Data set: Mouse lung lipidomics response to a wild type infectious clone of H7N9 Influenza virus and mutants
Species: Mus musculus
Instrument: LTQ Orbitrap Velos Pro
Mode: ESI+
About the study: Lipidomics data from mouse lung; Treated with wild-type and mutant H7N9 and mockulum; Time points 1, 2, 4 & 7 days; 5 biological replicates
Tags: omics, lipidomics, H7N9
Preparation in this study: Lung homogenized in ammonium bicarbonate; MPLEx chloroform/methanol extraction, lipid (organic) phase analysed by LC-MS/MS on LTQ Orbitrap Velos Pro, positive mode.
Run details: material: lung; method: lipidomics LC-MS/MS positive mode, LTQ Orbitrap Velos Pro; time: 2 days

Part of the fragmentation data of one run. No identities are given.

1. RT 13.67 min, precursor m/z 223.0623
|peak_mz|INTENSITY|
|---|---|
|177.0409|16|
|187.1759|3|
|205.1548|17|
|207.0438|100|
|208.9927|7|

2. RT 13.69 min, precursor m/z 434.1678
|peak_mz|INTENSITY|
|---|---|
|166.9681|2|
|297.0775|27|
|371.1034|10|
|388.1674|14|
|389.1177|100|

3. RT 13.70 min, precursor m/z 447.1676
|peak_mz|INTENSITY|
|---|---|
|141.1168|4|
|159.0562|4|
|177.0619|3|
|215.0812|12|
|223.0702|9|
|241.1498|7|
|243.1995|2|
|258.9843|14|
|271.2208|17|
|279.0806|21|
|289.0734|5|
|307.2954|3|
|335.1445|100|
|336.0043|2|
|391.1263|86|
|429.2946|2|
|431.0933|9|

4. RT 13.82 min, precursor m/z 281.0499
|peak_mz|INTENSITY|
|---|---|
|97.0456|2|
|109.1094|3|
|155.1434|2|
|169.0644|2|
|185.1482|2|
|193.1701|3|
|221.1744|11|
|223.0804|2|
|225.0129|4|
|235.2289|14|
|239.2714|3|
|245.1892|13|
|246.1800|3|
|253.2354|3|
|262.2155|3|
|263.2207|100|
|264.2344|8|

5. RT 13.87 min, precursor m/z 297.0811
|peak_mz|INTENSITY|
|---|---|
|151.1569|2|
|237.2184|3|
|251.2112|4|
|261.2408|11|
|269.2167|4|
|278.2478|3|
|279.2046|100|
|280.9881|89|
|281.8444|3|

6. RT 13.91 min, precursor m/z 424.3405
|peak_mz|INTENSITY|
|---|---|
|147.0763|17|
|165.0344|17|
|175.1497|18|
|189.2000|21|
|193.1304|17|
|230.2295|56|
|245.2263|88|
|255.2274|18|
|263.1728|63|
|269.1318|29|
|281.2010|15|
|283.1073|18|
|295.2308|34|
|361.2071|49|
|365.3372|54|
|379.1984|85|
|406.1914|85|
|407.3538|100|

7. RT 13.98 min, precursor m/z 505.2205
|peak_mz|INTENSITY|
|---|---|
|283.0338|5|
|290.2957|3|
|362.2556|6|
|363.4001|6|
|364.3399|13|
|407.2455|5|
|442.3015|4|
|444.4598|3|
|445.3724|9|
|446.4679|4|
|447.3740|3|
|449.2690|4|
|460.3303|5|
|485.2892|4|
|486.3887|9|
|487.3137|95|
|488.2902|100|
|488.9965|6|

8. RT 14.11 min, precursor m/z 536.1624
|peak_mz|INTENSITY|
|---|---|
|104.1065|16|
|147.0648|3|
|149.0441|56|
|167.0545|14|
|184.0722|33|
|221.0830|11|
|223.0620|10|
|225.0414|5|
|239.0931|6|
|281.0497|72|
|299.0603|100|
|326.9637|5|
|341.0160|10|
|344.9745|23|
|359.0266|16|
|415.0345|45|
|503.1076|2|
|518.3198|2|

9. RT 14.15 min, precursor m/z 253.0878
|peak_mz|INTENSITY|
|---|---|
|125.1102|5|
|127.1585|7|
|137.1591|9|
|147.1214|4|
|151.0086|8|
|165.1997|4|
|169.0558|6|
|177.1955|4|
|179.1473|5|
|193.0915|13|
|194.1908|4|
|195.0739|35|
|197.1426|5|
|209.1513|5|
|210.1858|3|
|211.0930|44|
|212.2379|4|
|235.1990|100|

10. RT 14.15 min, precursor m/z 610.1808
|peak_mz|INTENSITY|
|---|---|
|149.0441|16|
|167.0547|4|
|184.0722|20|
|221.0831|29|
|239.0938|13|
|266.9973|4|
|281.0499|13|
|285.0082|30|
|299.0604|20|
|344.9753|6|
|355.0680|100|
|400.9830|12|
|415.0340|10|
|418.9925|7|
|425.3237|3|

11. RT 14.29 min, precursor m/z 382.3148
|peak_mz|INTENSITY|
|---|---|
|103.0372|100|
|175.0731|51|
|222.1049|3|
|254.1983|3|
|269.1484|3|
|284.3176|3|
|308.1872|6|
|309.1478|4|
|317.9712|5|
|322.2834|3|
|323.1591|3|
|337.2574|25|
|338.1123|3|
|339.1450|4|
|340.0798|4|
|347.1573|5|
|364.2755|38|
|365.2411|15|

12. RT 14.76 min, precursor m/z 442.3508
|peak_mz|INTENSITY|
|---|---|
|145.1015|2|
|184.0950|2|
|239.1465|5|
|242.2454|3|
|270.3202|2|
|271.1029|26|
|316.2108|3|
|361.2043|3|
|379.2771|12|
|383.4257|4|
|397.2022|100|
|398.0063|2|
|424.2691|11|
|425.3179|6|

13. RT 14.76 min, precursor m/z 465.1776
|peak_mz|INTENSITY|
|---|---|
|117.0096|17|
|147.0198|7|
|165.0301|3|
|175.0146|11|
|181.0252|10|
|184.0724|5|
|227.0460|4|
|231.0768|6|
|275.0669|7|
|313.1186|5|
|321.0276|10|
|331.1291|100|
|347.0799|3|
|369.1810|10|
|377.0897|35|
|387.1915|17|
|433.1519|42|
|447.1666|4|

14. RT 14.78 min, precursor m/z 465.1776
|peak_mz|INTENSITY|
|---|---|
|331.1501|4|
|377.0924|2|
|387.1666|64|
|409.1180|23|
|420.3672|2|
|433.1370|100|
|434.0580|2|
|447.4006|6|
|448.2253|4|

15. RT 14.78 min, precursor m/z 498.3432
|peak_mz|INTENSITY|
|---|---|
|104.1066|5|
|184.0724|100|
|185.0760|43|
|186.0768|32|
|480.3333|3|
|498.3443|3|

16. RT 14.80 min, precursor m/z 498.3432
|peak_mz|INTENSITY|
|---|---|
|184.0288|77|
|185.0297|37|
|186.0131|27|
|435.3256|4|
|443.0739|5|
|453.3140|3|
|478.4361|4|
|479.4497|3|
|480.3856|100|
|481.4860|4|

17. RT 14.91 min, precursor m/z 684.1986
|peak_mz|INTENSITY|
|---|---|
|147.0650|4|
|149.0440|55|
|167.0547|11|
|184.0720|11|
|221.0829|34|
|223.0637|4|
|225.0415|35|
|239.0934|16|
|281.0503|12|
|285.0083|38|
|299.0598|23|
|324.9833|9|
|341.0163|65|
|355.0678|30|
|359.0266|100|
|400.9825|14|
|418.9883|5|
|429.0839|5|

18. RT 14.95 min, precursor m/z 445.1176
|peak_mz|INTENSITY|
|---|---|
|159.1459|2|
|215.1633|7|
|241.1635|8|
|271.1622|13|
|279.0744|6|
|333.0689|7|
|335.1776|36|
|341.0539|5|
|353.2138|5|
|387.1849|2|
|389.1157|45|
|399.2779|4|
|400.3549|3|
|427.4263|6|
|429.1059|100|

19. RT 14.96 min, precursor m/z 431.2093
|peak_mz|INTENSITY|
|---|---|
|95.0253|7|
|98.9838|15|
|140.9858|3|
|149.0361|1|
|161.0719|7|
|161.0954|2|
|179.0825|1|
|207.0562|1|
|208.9519|3|
|210.9491|1|
|225.0428|26|
|225.0663|11|
|281.1291|3|
|311.2936|1|
|337.1913|4|
|343.0132|1|
|361.0240|2|
|431.2091|100|

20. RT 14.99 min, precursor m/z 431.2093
|peak_mz|INTENSITY|
|---|---|
|161.0497|9|
|208.9362|5|
|210.9109|5|
|225.0014|100|
|225.8389|4|
|237.0871|5|
|281.1494|5|
|311.2889|9|
|318.9522|31|
|320.9044|63|
|321.8837|5|
|337.1888|17|
|342.0606|5|
|343.0810|27|
|375.2328|22|
|386.2878|5|
|413.3803|12|
|414.2946|4|

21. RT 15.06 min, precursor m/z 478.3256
|peak_mz|INTENSITY|
|---|---|
|337.2083|42|
|337.8444|2|
|342.3372|2|
|415.3736|3|
|417.1787|2|
|418.2757|2|
|419.2474|93|
|420.2220|6|
|433.3260|6|
|460.2493|100|
|461.1548|4|

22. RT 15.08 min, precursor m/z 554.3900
|peak_mz|INTENSITY|
|---|---|
|184.2014|5|
|194.1115|5|
|327.3382|13|
|350.3125|5|
|379.3304|7|
|413.3287|40|
|426.0420|6|
|473.5298|12|
|491.4209|37|
|494.4526|12|
|495.2816|9|
|496.3445|55|
|508.4431|9|
|509.4176|100|
|510.2265|5|
|518.3332|6|
|536.3579|55|
|537.3273|37|

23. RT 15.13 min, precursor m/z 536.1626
|peak_mz|INTENSITY|
|---|---|
|104.1065|2|
|147.0647|4|
|149.0441|56|
|167.0545|13|
|184.0724|6|
|221.0833|13|
|223.0623|10|
|225.0417|4|
|239.0941|7|
|281.0499|73|
|299.0604|100|
|326.9640|5|
|341.0160|10|
|344.9745|23|
|355.0680|2|
|359.0268|15|
|395.2754|2|
|415.0347|44|

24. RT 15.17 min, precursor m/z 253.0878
|peak_mz|INTENSITY|
|---|---|
|123.1413|6|
|137.1808|3|
|141.0656|5|
|155.1944|3|
|175.1262|2|
|177.1919|5|
|179.1309|2|
|181.1425|2|
|193.1810|7|
|195.0081|36|
|197.1534|7|
|207.2541|7|
|210.9965|56|
|211.7654|4|
|235.2045|100|

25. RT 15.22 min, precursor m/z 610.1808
|peak_mz|INTENSITY|
|---|---|
|149.0440|16|
|167.0546|3|
|184.0723|14|
|221.0830|29|
|225.0413|3|
|239.0934|13|
|266.9975|4|
|281.0498|14|
|285.0081|30|
|299.0602|21|
|344.9746|5|
|355.0679|100|
|400.9823|13|
|415.0346|9|
|418.9923|8|
|425.3248|4|

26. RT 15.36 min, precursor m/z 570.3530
|peak_mz|INTENSITY|
|---|---|
|184.0421|19|
|273.2393|3|
|385.3656|3|
|419.3799|3|
|511.3477|3|
|552.4067|100|
|553.4698|34|

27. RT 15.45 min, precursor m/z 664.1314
|peak_mz|INTENSITY|
|---|---|
|184.0305|32|
|389.4515|14|
|479.4690|82|
|518.3264|20|
|552.5314|20|
|565.7014|18|
|578.7897|13|
|603.2056|14|
|604.3164|22|
|607.4344|100|
|608.5857|86|
|618.4807|38|
|620.4351|22|
|621.5734|77|
|627.8230|25|
|645.6670|44|
|646.5540|78|
|647.4088|67|

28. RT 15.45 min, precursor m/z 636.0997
|peak_mz|INTENSITY|
|---|---|
|99.0436|15|
|99.0799|11|
|109.0643|32|
|127.0747|75|
|133.0860|4|
|134.0587|2|
|155.0696|18|
|173.0801|8|
|176.7819|3|
|184.0722|77|
|185.1269|3|
|356.1145|3|
|357.9680|3|
|442.3231|3|
|517.0437|11|
|523.3398|3|
|556.2817|3|
|573.0684|100|

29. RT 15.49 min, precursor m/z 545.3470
|peak_mz|INTENSITY|
|---|---|
|104.1064|40|
|105.1097|9|
|146.9810|7|
|184.0721|100|
|185.0761|20|
|200.8027|2|
|206.9482|2|
|256.8220|2|
|272.3290|2|
|340.2897|4|
|486.2649|3|
|527.3259|5|

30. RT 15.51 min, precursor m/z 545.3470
|peak_mz|INTENSITY|
|---|---|
|184.0338|39|
|184.9655|4|
|360.3986|2|
|434.7514|3|
|441.3027|3|
|443.4249|3|
|456.4257|3|
|464.4500|3|
|474.1933|12|
|482.4037|4|
|485.1460|17|
|486.3748|24|
|487.3090|3|
|499.3236|2|
|500.3713|21|
|522.8003|3|
|527.3350|100|
|528.4282|87|

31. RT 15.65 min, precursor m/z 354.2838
|peak_mz|INTENSITY|
|---|---|
|103.0724|100|
|175.0501|74|
|267.1192|3|
|294.1596|2|
|309.2201|6|
|336.3905|11|
|337.2866|33|

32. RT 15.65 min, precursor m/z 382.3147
|peak_mz|INTENSITY|
|---|---|
|100.1101|6|
|103.0749|100|
|245.2775|5|
|288.0872|5|
|314.0560|6|
|338.0485|11|
|366.8173|5|
|366.8453|5|

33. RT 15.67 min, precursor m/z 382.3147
|peak_mz|INTENSITY|
|---|---|
|103.0428|100|
|175.0698|57|
|193.0311|4|
|197.1979|5|
|284.1997|5|
|294.2830|3|
|301.2755|3|
|319.2189|5|
|322.3001|9|
|322.9611|3|
|326.3359|6|
|332.8846|4|
|336.2199|3|
|337.3161|36|
|339.0477|6|
|346.3794|10|
|364.3251|40|
|365.3240|20|

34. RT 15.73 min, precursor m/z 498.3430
|peak_mz|INTENSITY|
|---|---|
|104.0826|9|
|105.1009|4|
|184.0336|31|
|185.0197|13|
|186.0259|7|
|478.4042|5|
|479.3889|61|
|480.3674|100|
|481.3886|2|

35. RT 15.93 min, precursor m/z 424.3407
|peak_mz|INTENSITY|
|---|---|
|97.0847|2|
|123.1590|2|
|137.0399|3|
|157.0753|3|
|161.2057|3|
|165.1957|2|
|175.1764|2|
|221.1840|10|
|245.2352|18|
|263.3092|22|
|270.2455|8|
|361.3193|8|
|365.3020|100|
|366.2544|7|
|379.4149|16|
|406.3024|42|
|407.3380|25|

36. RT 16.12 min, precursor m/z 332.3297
|peak_mz|INTENSITY|
|---|---|
|91.0910|21|
|119.1086|8|
|123.1329|3|
|185.1126|3|
|186.1947|4|
|240.2370|100|
|248.1059|4|
|251.2552|4|
|253.0152|4|
|254.0497|3|
|269.1037|12|
|273.1647|3|
|287.0409|46|
|290.2569|29|
|291.2421|8|
|296.0677|3|
|314.1721|26|
|315.1334|21|

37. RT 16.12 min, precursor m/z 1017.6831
|peak_mz|INTENSITY|
|---|---|
|104.1066|17|
|184.0723|100|
|478.3267|4|
|496.3368|21|
|522.3519|5|

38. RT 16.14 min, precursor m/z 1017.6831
|peak_mz|INTENSITY|
|---|---|
|478.4196|15|
|496.3802|97|
|497.3515|3|
|504.3935|10|
|510.3330|9|
|522.3655|100|
|523.2773|3|
|536.4006|5|
|625.4788|38|
|679.5168|7|
|958.7539|3|

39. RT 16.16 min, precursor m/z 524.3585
|peak_mz|INTENSITY|
|---|---|
|184.0472|100|
|185.0618|26|
|186.0351|13|
|339.3457|5|
|461.3874|2|
|478.3827|5|
|479.3460|6|
|496.3654|4|
|504.4249|3|
|505.4164|42|
|506.3897|69|
|507.3635|3|

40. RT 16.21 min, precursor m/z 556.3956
|peak_mz|INTENSITY|
|---|---|
|184.1641|6|
|307.3577|7|
|315.2688|5|
|371.3174|7|
|415.3391|99|
|417.4243|5|
|457.4069|6|
|467.8926|4|
|475.4716|21|
|493.4691|47|
|496.4305|5|
|497.4642|30|
|498.4034|100|
|511.3223|26|
|521.5179|7|
|538.4278|40|
|539.4860|61|
|540.2886|6|

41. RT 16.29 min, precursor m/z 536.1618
|peak_mz|INTENSITY|
|---|---|
|104.1067|8|
|147.0647|4|
|149.0441|60|
|167.0545|15|
|184.0724|9|
|221.0830|13|
|223.0625|11|
|225.0420|4|
|239.0939|5|
|281.0498|76|
|299.0603|100|
|326.9639|6|
|341.0164|10|
|344.9749|27|
|355.0681|2|
|359.0269|15|
|415.0349|40|
|417.8553|2|

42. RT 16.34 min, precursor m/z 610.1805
|peak_mz|INTENSITY|
|---|---|
|149.0441|45|
|167.0546|9|
|184.0724|52|
|203.0070|10|
|221.0832|58|
|225.0421|10|
|239.0938|26|
|266.9977|11|
|268.9778|6|
|281.0497|32|
|285.0083|99|
|297.9511|4|
|299.0604|40|
|344.9739|15|
|355.0683|100|
|400.9831|24|
|415.0338|8|
|418.9936|14|

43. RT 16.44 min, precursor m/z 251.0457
|peak_mz|INTENSITY|
|---|---|
|113.0441|5|
|117.0600|12|
|121.1367|5|
|123.0967|7|
|135.0909|5|
|137.1373|6|
|149.1306|7|
|153.1131|6|
|161.8447|4|
|175.1590|28|
|181.2075|5|
|191.1906|21|
|195.1408|5|
|205.1896|9|
|208.2447|10|
|209.0377|6|
|215.2660|20|
|233.1705|100|

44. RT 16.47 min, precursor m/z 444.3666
|peak_mz|INTENSITY|
|---|---|
|144.9116|44|
|239.0100|13|
|247.1963|10|
|265.2126|23|
|269.1951|14|
|283.3135|20|
|297.2095|10|
|363.2714|12|
|367.3442|52|
|373.1956|56|
|381.2701|61|
|384.2342|12|
|385.2973|100|
|386.3245|12|
|399.2623|60|
|400.2740|9|
|426.3712|25|
|427.2746|22|

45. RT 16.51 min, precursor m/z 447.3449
|peak_mz|INTENSITY|
|---|---|
|85.1128|20|
|99.1070|12|
|141.0813|73|
|149.0143|10|
|167.0598|6|
|289.0868|100|
|307.1857|45|
|343.1499|5|
|376.2101|5|
|384.2962|8|
|387.3953|10|
|388.3546|6|
|389.3347|11|
|391.1973|11|
|402.2849|11|
|429.4356|38|
|430.4086|10|
|431.1638|85|

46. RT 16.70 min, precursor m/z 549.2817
|peak_mz|INTENSITY|
|---|---|
|194.9991|6|
|237.0634|6|
|364.3602|9|
|435.2593|5|
|444.3187|8|
|448.5352|7|
|475.4327|7|
|486.3000|8|
|487.3487|7|
|489.1411|7|
|491.2151|11|
|493.2130|13|
|503.6736|15|
|504.3315|22|
|530.5335|19|
|531.3846|100|
|532.1600|22|
|540.5452|7|

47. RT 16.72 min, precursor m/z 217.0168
|peak_mz|INTENSITY|
|---|---|
|111.0583|8|
|115.1146|5|
|129.0742|9|
|133.1578|9|
|135.1025|7|
|142.9512|8|
|147.1728|5|
|154.9919|54|
|157.0429|84|
|157.9785|21|
|171.9930|17|
|173.1035|100|
|173.7865|9|
|175.9322|71|
|184.2121|4|
|185.0791|6|
|199.0469|83|
|199.8814|19|

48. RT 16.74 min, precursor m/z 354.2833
|peak_mz|INTENSITY|
|---|---|
|103.0686|100|
|175.0736|76|
|267.0386|5|
|294.3207|2|
|309.3225|5|
|336.2919|14|
|337.2520|37|

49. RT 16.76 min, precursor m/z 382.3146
|peak_mz|INTENSITY|
|---|---|
|103.0030|91|
|103.9921|6|
|175.0474|65|
|222.1625|4|
|284.1498|4|
|318.9005|14|
|321.2290|4|
|322.2427|12|
|324.2315|5|
|337.1122|43|
|338.1493|8|
|339.0576|15|
|341.1683|7|
|346.1883|11|
|347.1677|6|
|354.2907|5|
|364.2328|100|
|365.1847|17|

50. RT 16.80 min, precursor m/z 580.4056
|peak_mz|INTENSITY|
|---|---|
|184.0230|100|
|391.0603|6|
|433.6712|5|
|439.4437|6|
|465.1507|11|
|466.1713|19|
|475.3165|7|
|482.3865|16|
|517.3575|9|
|520.2719|5|
|521.3304|6|
|522.4236|55|
|523.5286|5|
|524.2264|27|
|525.1890|7|
|535.3039|49|
|550.3080|5|
|562.4900|32|

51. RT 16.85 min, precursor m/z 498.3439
|peak_mz|INTENSITY|
|---|---|
|104.0392|5|
|105.0635|2|
|183.9761|14|
|184.9710|9|
|186.0790|6|
|435.2547|6|
|437.1943|12|
|453.2231|4|
|478.3301|4|
|479.3629|3|
|480.3481|100|
|481.3708|4|

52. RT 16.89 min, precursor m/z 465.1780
|peak_mz|INTENSITY|
|---|---|
|113.1425|4|
|213.0155|8|
|259.0649|26|
|307.1945|5|
|308.0949|3|
|377.1645|5|
|387.2272|58|
|405.2558|4|
|409.1276|100|
|419.3689|7|
|420.3579|21|
|421.0495|7|
|429.3343|3|
|433.1314|97|
|434.1768|5|
|446.3623|8|
|447.2576|32|
|448.1487|18|

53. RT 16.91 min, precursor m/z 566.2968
|peak_mz|INTENSITY|
|---|---|
|313.2042|20|
|342.3274|13|
|356.2350|8|
|425.3806|23|
|451.3418|9|
|459.3722|50|
|461.3633|8|
|463.2925|100|
|465.2500|9|
|467.5522|10|
|468.4867|9|
|503.4245|22|
|507.2940|18|
|510.2228|57|
|521.3310|23|
|548.4640|67|
|549.3793|15|
|557.5276|14|

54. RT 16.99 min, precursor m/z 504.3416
|peak_mz|INTENSITY|
|---|---|
|363.2751|13|
|445.3024|100|
|446.2674|6|
|459.2964|2|
|486.3516|35|
|487.3338|10|

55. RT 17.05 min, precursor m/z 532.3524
|peak_mz|INTENSITY|
|---|---|
|389.3738|4|
|390.3575|3|
|391.3592|19|
|431.2327|25|
|469.3667|3|
|471.3958|3|
|487.2768|100|
|514.3210|23|
|515.3884|4|

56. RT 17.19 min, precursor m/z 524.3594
|peak_mz|INTENSITY|
|---|---|
|104.1067|50|
|105.1100|15|
|167.9786|5|
|184.0724|100|
|185.0761|37|
|186.0769|24|
|463.2177|20|
|506.3481|9|
|524.3602|17|

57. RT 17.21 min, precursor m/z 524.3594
|peak_mz|INTENSITY|
|---|---|
|184.0205|29|
|185.0099|9|
|185.9627|2|
|463.2579|5|
|504.4411|2|
|505.3968|100|
|506.3510|48|
|507.1734|2|

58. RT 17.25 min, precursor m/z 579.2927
|peak_mz|INTENSITY|
|---|---|
|385.1809|5|
|409.1378|9|
|415.3665|3|
|438.3364|7|
|449.2745|4|
|465.2044|100|
|481.4171|5|
|516.2466|5|
|519.5757|5|
|520.6654|3|
|521.4208|10|
|523.2925|20|
|534.2225|4|
|543.4442|4|
|549.1316|8|
|560.8154|7|
|561.4304|22|
|570.5304|6|

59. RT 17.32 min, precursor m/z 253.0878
|peak_mz|INTENSITY|
|---|---|
|111.1465|4|
|121.1268|6|
|123.1609|9|
|137.1300|7|
|169.1401|9|
|175.0533|4|
|177.0230|5|
|179.1397|5|
|183.0529|4|
|193.0579|12|
|194.9683|30|
|197.1790|10|
|207.2397|14|
|210.9916|57|
|211.9909|7|
|217.1695|35|
|225.1523|9|
|235.1621|100|

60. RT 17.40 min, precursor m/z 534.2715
|peak_mz|INTENSITY|
|---|---|
|433.1651|100|
|433.8418|5|
|478.1961|16|
|489.1235|11|

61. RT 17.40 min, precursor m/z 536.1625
|peak_mz|INTENSITY|
|---|---|
|104.1066|6|
|149.0442|61|
|167.0545|15|
|184.0723|12|
|221.0832|12|
|223.0624|9|
|225.0417|6|
|239.0938|6|
|271.9816|4|
|281.0498|74|
|299.0604|100|
|326.9640|6|
|341.0163|10|
|344.9746|33|
|359.0271|15|
|415.0348|31|
|417.8557|4|
|435.1574|8|

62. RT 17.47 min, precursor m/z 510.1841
|peak_mz|INTENSITY|
|---|---|
|149.0198|8|
|150.0059|4|
|166.9814|6|
|184.0409|16|
|223.0622|9|
|223.9816|4|
|225.0334|8|
|297.0676|7|
|298.1162|7|
|299.0651|16|
|371.1762|7|
|372.1501|7|
|373.1139|47|
|447.0981|100|
|463.3275|4|
|464.4954|33|
|465.1711|98|
|492.4182|24|

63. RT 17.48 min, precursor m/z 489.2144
|peak_mz|INTENSITY|
|---|---|
|117.0099|4|
|147.0201|11|
|165.0311|3|
|241.0604|3|
|321.0278|57|
|347.0816|2|
|361.0265|4|
|377.0900|95|
|433.1523|57|
|489.2144|100|

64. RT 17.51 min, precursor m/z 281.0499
|peak_mz|INTENSITY|
|---|---|
|105.0683|4|
|123.1468|3|
|125.1452|2|
|149.1330|3|
|151.1389|3|
|165.2124|4|
|179.1469|8|
|193.0956|3|
|221.2131|25|
|223.1113|4|
|225.1979|6|
|235.2231|5|
|239.1281|4|
|245.2082|30|
|246.2650|5|
|249.2870|3|
|263.2085|100|
|264.1603|19|

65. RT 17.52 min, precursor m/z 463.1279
|peak_mz|INTENSITY|
|---|---|
|297.1038|27|
|297.8905|2|
|298.8487|2|
|308.3294|4|
|381.2612|3|
|405.1384|7|
|407.1730|7|
|417.7569|2|
|418.3980|2|
|419.3486|13|
|420.2028|15|
|427.2978|7|
|428.3710|2|
|433.2662|2|
|444.3577|16|
|445.2541|41|
|446.1251|100|

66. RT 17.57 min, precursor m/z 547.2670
|peak_mz|INTENSITY|
|---|---|
|93.9767|6|
|104.1066|58|
|105.1101|7|
|184.0723|100|
|248.9815|6|
|257.8607|6|
|293.0407|7|
|307.7568|8|
|308.2747|6|
|380.7545|7|
|386.3423|6|
|487.2698|17|
|488.2796|14|

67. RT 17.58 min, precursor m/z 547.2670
|peak_mz|INTENSITY|
|---|---|
|183.9862|23|
|293.1955|13|
|362.2978|4|
|433.1419|5|
|441.3337|9|
|442.2706|8|
|460.3727|4|
|484.4527|8|
|487.3553|28|
|488.4848|7|
|489.3271|4|
|491.2246|27|
|502.2833|9|
|503.2820|4|
|519.3229|5|
|528.4080|74|
|529.4065|100|
|530.4863|29|

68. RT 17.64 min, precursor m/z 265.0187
|peak_mz|INTENSITY|
|---|---|
|109.1214|4|
|149.1177|5|
|163.1439|6|
|177.0067|5|
|181.1800|6|
|189.2187|7|
|191.2366|4|
|193.1493|5|
|205.2119|6|
|207.1838|10|
|208.1600|5|
|209.2489|7|
|219.1460|11|
|223.1156|5|
|229.1888|17|
|246.2580|9|
|247.1698|100|
|248.0272|6|

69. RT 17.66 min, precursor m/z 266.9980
|peak_mz|INTENSITY|
|---|---|
|176.9779|1|
|212.1360|1|
|216.9612|1|
|223.1611|1|
|248.9804|1|
|249.1842|1|
|266.9982|100|

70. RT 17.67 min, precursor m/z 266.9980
|peak_mz|INTENSITY|
|---|---|
|109.1146|7|
|123.1385|8|
|155.1037|7|
|165.1654|5|
|169.1412|17|
|191.1209|5|
|193.2182|7|
|197.2218|6|
|205.1188|5|
|207.1167|6|
|209.2418|7|
|211.0788|30|
|221.2609|14|
|225.1163|7|
|231.2537|13|
|248.2957|16|
|249.1473|100|
|250.0918|7|

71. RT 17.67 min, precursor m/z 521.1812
|peak_mz|INTENSITY|
|---|---|
|100.1119|4|
|103.9211|3|
|104.1066|42|
|184.0722|100|
|185.0755|11|
|285.1071|4|
|445.1150|4|
|477.2544|4|
|502.3284|7|

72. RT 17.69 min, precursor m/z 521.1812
|peak_mz|INTENSITY|
|---|---|
|184.0393|37|
|313.3561|7|
|445.2118|6|
|457.1489|8|
|459.3245|11|
|460.2938|7|
|461.3420|13|
|463.3543|7|
|465.3261|10|
|476.4085|12|
|477.3329|11|
|488.4390|9|
|489.4038|9|
|502.3974|100|
|503.4697|69|
|504.3672|12|
|505.2738|12|
|512.8536|10|

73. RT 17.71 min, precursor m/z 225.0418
|peak_mz|INTENSITY|
|---|---|
|105.0330|34|
|135.0926|12|
|147.0436|19|
|179.1787|17|
|184.1209|12|
|197.0938|29|
|203.9006|13|
|207.1388|11|
|209.0271|98|
|211.0068|100|

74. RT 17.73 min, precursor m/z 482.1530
|peak_mz|INTENSITY|
|---|---|
|283.1817|5|
|339.3338|5|
|340.3659|3|
|341.2749|25|
|419.3589|5|
|421.2958|4|
|437.3351|7|
|462.3202|3|
|464.3128|100|
|465.3384|24|
